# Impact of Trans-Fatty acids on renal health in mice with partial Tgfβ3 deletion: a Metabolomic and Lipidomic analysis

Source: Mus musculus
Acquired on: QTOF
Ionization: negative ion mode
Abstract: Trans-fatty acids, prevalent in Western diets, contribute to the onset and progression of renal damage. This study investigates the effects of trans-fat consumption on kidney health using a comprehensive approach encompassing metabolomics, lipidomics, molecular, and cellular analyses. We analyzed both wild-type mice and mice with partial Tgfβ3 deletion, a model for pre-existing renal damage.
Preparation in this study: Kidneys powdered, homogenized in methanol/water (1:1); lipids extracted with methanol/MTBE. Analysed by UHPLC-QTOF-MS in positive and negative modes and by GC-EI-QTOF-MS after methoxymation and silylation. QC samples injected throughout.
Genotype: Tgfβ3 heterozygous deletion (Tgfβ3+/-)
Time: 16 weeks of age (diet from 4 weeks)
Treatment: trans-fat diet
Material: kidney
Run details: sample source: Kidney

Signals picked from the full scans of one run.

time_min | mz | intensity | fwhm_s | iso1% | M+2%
30.27 | 458.001 | 3.3e3 | 292 | - | -
30.63 | 242.943 | 6.6e3 | 740 | - | -
30.82 | 383.982 | 1.2e4 | 297 | - | -
31.17 | 373.953 | 5.4e3 | 286 | - | -
31.42 | 420.841 | 3.7e3 | 728 | - | -
31.47 | 136.984 | 6.6e3 | 348 | - | -
31.70 | 352.855 | 5.6e3 | 716 | - | -
32.10 | 248.961 | 6.9e3 | 54 | - | -
32.13 | 384.935 | 3.6e3 | 44 | - | -
32.15 | 235.927 | 1.1e4 | 708 | - | -
32.18 | 316.948 | 5.4e3 | 45 | - | -
32.22 | 805.984 | 3.9e3 | 1096 | - | -
32.23 | 119.036 | 6.0e3 | 1266 | - | -
32.35 | 966.001 | 9.5e4 | 1191 | 19 | -
32.35 | 394.892 | 5.6e3 | 102 | 13 | -
32.47 | 396.891 | 5.1e3 | 35 | - | -
32.50 | 192.929 | 5.9e3 | 30 | - | -
32.52 | 328.903 | 4.6e3 | 32 | - | -
32.57 | 338.864 | 3.4e3 | 31 | - | -
32.60 | 326.903 | 4.7e3 | 90 | - | -
32.62 | 190.928 | 2.8e4 | 88 | 7 | -
32.63 | 258.916 | 4.4e3 | 42 | - | -
32.67 | 213.056 | 1.9e4 | 8 | 15 | -
32.68 | 121.029 | 1.9e4 | 8 | - | -
32.68 | 93.035 | 8.3e3 | 8 | - | -
32.68 | 92.027 | 7.5e3 | 8 | - | -
32.68 | 317.082 | 5.5e3 | 7 | - | -
32.68 | 342.980 | 5.4e3 | 54 | - | -
32.70 | 289.087 | 2.0e4 | 9 | - | -
32.70 | 189.932 | 9.6e3 | 92 | - | -
32.70 | 197.060 | 7.8e3 | 4 | - | -
32.70 | 151.040 | 4.6e3 | 8 | - | -
32.72 | 320.886 | 1.2e4 | 11 | 13 | -
32.72 | 319.889 | 7.3e3 | 10 | - | -
32.72 | 335.862 | 3.4e3 | 14 | - | -
32.73 | 174.956 | 7.2e4 | 9 | 4 | -
32.73 | 130.966 | 3.9e4 | 9 | 3 | -
32.73 | 304.913 | 2.1e4 | 4 | 8 | -
32.73 | 288.936 | 8.2e3 | 7 | - | -
32.73 | 409.108 | 7.7e3 | 9 | 28 | -
